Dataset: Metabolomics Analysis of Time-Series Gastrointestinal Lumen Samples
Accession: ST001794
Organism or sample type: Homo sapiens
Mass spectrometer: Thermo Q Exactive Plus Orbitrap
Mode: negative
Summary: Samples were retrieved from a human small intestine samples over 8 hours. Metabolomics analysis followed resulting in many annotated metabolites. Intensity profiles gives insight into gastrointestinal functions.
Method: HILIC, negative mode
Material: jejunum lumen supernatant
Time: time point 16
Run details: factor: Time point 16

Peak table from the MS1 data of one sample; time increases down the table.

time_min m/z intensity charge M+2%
1.29 191.0447 1.1e5 - -
1.29 312.0170 1.0e5 - -
1.29 306.9905 1.0e5 - -
1.29 301.0011 9.5e4 - -
1.29 129.0539 8.9e4 - -
1.30 437.0893 1.2e5 - -
1.32 276.7980 5.4e5 - -
1.32 313.8371 1.6e5 - -
1.32 227.8290 1.5e5 - -
1.32 440.6427 1.1e5 - -
1.32 224.8344 9.5e4 - -
1.32 555.2975 7.6e4 - -
1.33 385.1309 4.7e5 1 -
1.33 337.7384 4.4e5 1 -
1.33 438.6475 3.0e5 - -
1.33 258.9905 2.5e5 - -
1.33 425.0528 2.0e5 1 -
1.33 173.1167 1.2e5 - -
1.33 238.9310 1.0e5 - -
1.33 252.9979 8.7e4 - -
1.33 399.1464 4.0e5 1 -
1.33 144.9217 3.4e5 - -
1.33 588.0021 3.3e5 - -
1.33 245.8030 1.3e5 - -
1.33 443.6414 1.2e5 - -
1.33 311.0219 8.2e4 - -
1.33 344.7117 7.5e4 - -
1.34 209.0441 4.1e5 1 -
1.34 94.0280 3.8e5 - -
1.34 270.2063 2.8e5 - -
1.34 368.0428 2.2e5 - -
1.34 293.0653 2.1e5 - -
1.34 297.0060 2.0e5 - -
1.34 161.0232 1.9e5 - -
1.34 243.1589 1.5e5 - -
1.34 395.1882 1.4e5 - -
1.34 616.0327 9.9e4 - -
1.34 174.9843 9.8e4 - -
1.34 394.0951 8.2e4 - -
1.35 103.7578 4.6e5 - -
1.35 224.8021 4.3e5 - -
1.35 103.7600 2.3e5 - -
1.35 335.0754 2.1e5 1 -
1.35 483.0192 1.2e5 - -
1.35 170.9741 1.2e5 - -
1.35 272.0223 1.1e5 - -
1.35 274.0380 9.0e4 - -
1.35 133.0278 8.8e4 - -
1.35 104.0086 8.5e4 - -
1.36 115.9190 4.5e5 - -
1.36 167.0367 3.4e5 - -
1.37 206.9954 4.1e5 - -
1.37 134.8929 2.5e5 - -
1.37 159.1009 1.6e5 - -
1.37 181.0126 1.3e5 - -
1.37 115.0132 1.1e5 - -
1.37 367.0113 4.8e5 1 -
1.37 331.0479 2.6e5 - -
1.37 256.1906 1.6e5 - -
1.37 166.0491 1.5e5 - -
1.37 225.0115 1.3e5 - -
1.37 604.0417 1.3e5 - -
1.37 153.8669 1.0e5 - -
1.37 171.0646 1.0e5 - -
1.37 229.1432 9.2e4 - -
1.37 61.5013 9.1e4 - -
1.37 154.0241 8.6e4 - -
1.37 317.0322 8.5e4 - -
1.38 328.0060 2.7e5 2 -
1.38 435.0155 1.6e5 - -
1.38 233.0442 1.4e5 - -
1.38 299.9175 1.1e5 - -
1.38 349.0914 1.0e5 - -
1.38 425.1987 9.1e4 - -
1.39 221.0441 3.8e5 1 -
1.39 179.0334 2.6e5 1 -
1.39 303.0167 2.0e5 - -
1.39 108.0436 1.0e5 - -
1.39 136.8899 8.0e4 - -
1.39 199.0597 7.9e4 - -
1.39 115.9190 5.2e5 - -
1.39 577.0637 3.9e5 1 -
1.39 127.0384 2.0e5 - -
1.39 150.0544 1.8e5 - -
1.39 275.0220 1.2e5 - -
1.39 115.0383 9.6e4 - -
1.40 372.1105 4.5e5 1 -
1.40 299.0217 9.7e4 - -
1.41 239.9960 1.5e5 - -
1.41 161.0233 1.2e5 - -
1.41 319.0116 1.1e5 - -
1.41 245.0005 3.9e5 2 -
1.41 335.0754 1.8e5 1 -
1.41 183.0647 8.8e4 - -
1.41 277.0704 7.6e4 - -
1.42 409.0582 4.7e5 1 -
1.42 489.0146 4.1e5 1 -
1.42 215.1274 3.5e5 1 -
1.42 101.9320 2.7e5 - -
1.42 193.0491 2.6e5 1 -
